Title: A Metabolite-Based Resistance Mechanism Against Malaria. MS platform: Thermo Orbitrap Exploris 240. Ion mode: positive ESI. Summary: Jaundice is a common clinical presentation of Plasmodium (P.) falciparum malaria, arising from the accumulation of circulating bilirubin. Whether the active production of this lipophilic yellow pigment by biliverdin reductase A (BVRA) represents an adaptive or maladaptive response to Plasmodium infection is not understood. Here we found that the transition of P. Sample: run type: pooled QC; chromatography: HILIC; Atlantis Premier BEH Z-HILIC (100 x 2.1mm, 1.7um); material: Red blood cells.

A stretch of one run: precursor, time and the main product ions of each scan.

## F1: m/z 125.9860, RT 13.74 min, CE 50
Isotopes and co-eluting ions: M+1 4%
strong (>30%): 51.0140 108.0449
medium (5-30%): 108.0963 121.0937

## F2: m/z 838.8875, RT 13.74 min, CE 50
strong (>30%): 103.9878 104.9207 115.8564 121.9650 138.9588 160.7975 169.0744 219.8712 221.0565 232.8780 234.7325 237.9810 276.7611 320.0402 338.0512 394.1172 397.8114 428.3166 485.4848 545.1766 550.2922 559.4941 623.6019 630.9395 643.4276 660.0834 736.1984 822.7252

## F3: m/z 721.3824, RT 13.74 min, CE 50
strong (>30%): 84.0808 86.0965 93.0448 110.0711 115.0430 120.0804 330.7913 354.1081

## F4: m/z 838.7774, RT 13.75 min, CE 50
strong (>30%): 97.9988 110.0712 314.1767 417.1469 465.8783 717.0468

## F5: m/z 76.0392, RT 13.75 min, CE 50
strong (>30%): 43.7628 44.1876 46.8463 52.6617 76.0394

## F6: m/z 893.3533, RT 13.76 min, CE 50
strong (>30%): 752.6255

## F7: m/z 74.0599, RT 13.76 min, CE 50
strong (>30%): 46.0651
medium (5-30%): 74.0602

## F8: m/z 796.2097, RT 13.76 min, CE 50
strong (>30%): 84.0807 98.5964 110.0711 135.8979 228.4194

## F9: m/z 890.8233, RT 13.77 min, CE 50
strong (>30%): 467.1890 497.2296 553.3096 654.3578 667.3538 737.4030 749.4254 753.6804 767.4478 772.4278 775.1093 785.4259 864.4470

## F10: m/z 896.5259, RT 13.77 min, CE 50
strong (>30%): 110.0711 120.0806
medium (5-30%): 129.1022 690.0550

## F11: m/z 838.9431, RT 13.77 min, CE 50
strong (>30%): 109.1187 132.6830 146.7373 156.4749 205.8665 423.6003

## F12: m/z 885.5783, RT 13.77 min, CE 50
strong (>30%): 110.0715 120.0811 131.9433 135.4312 159.6226 195.7172 228.4300 234.3284

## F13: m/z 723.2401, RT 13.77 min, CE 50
strong (>30%): 89.9972 196.6668 264.5737 447.9688

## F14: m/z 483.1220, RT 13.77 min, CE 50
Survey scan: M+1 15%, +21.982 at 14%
strong (>30%): 75.9705 85.9672 88.0177 429.4150

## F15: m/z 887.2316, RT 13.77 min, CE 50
strong (>30%): 138.9884 504.9115 758.2473

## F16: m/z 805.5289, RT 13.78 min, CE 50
strong (>30%): 86.0963 95.0231 110.0715 168.1366 298.2005 556.8701 714.4955

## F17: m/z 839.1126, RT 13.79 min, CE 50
strong (>30%): 109.4747 111.0953 167.0823 337.2280

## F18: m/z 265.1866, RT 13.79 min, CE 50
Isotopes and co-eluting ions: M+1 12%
strong (>30%): 62.6259 85.8827 123.6641 151.1194 183.9460

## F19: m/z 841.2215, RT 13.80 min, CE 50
strong (>30%): 466.2743 508.6010 654.3575 655.3663 693.3880 726.3752 728.9196 767.4391 768.4235 795.4379

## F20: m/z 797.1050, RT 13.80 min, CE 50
strong (>30%): 479.2692 486.6051 767.4542

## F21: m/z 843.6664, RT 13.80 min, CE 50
strong (>30%): 401.5041 417.6187 442.2646 459.6108 459.7971 461.4308 471.2253 489.5465 502.0306 517.4431 538.9527 557.7123 583.7314 620.3045 644.3118 734.2703 744.7100 774.8809 833.9937

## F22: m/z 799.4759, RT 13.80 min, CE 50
strong (>30%): 1032.2292 1582.1788 4042.6306

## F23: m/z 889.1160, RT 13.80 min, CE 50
strong (>30%): 110.0714 131.9902 199.2283 258.3262 447.1019 743.2550

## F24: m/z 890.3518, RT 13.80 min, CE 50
strong (>30%): 538.2286 553.3110 582.3043 621.3412 654.3560 655.3370 767.4429 768.4538 833.4844 867.5043

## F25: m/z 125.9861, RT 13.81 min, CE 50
strong (>30%): 55.4356 63.1901 78.2423 84.9598 108.0446

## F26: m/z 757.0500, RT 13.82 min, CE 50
strong (>30%): 694.2062

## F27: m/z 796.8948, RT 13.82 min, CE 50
strong (>30%): 767.4504

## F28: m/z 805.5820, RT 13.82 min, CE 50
strong (>30%): 86.0964 110.0711 120.0812 356.3115 473.1113

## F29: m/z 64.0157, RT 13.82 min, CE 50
strong (>30%): 42.7294

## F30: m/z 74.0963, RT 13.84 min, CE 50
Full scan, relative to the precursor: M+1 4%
strong (>30%): 74.0963
medium (5-30%): 46.0650
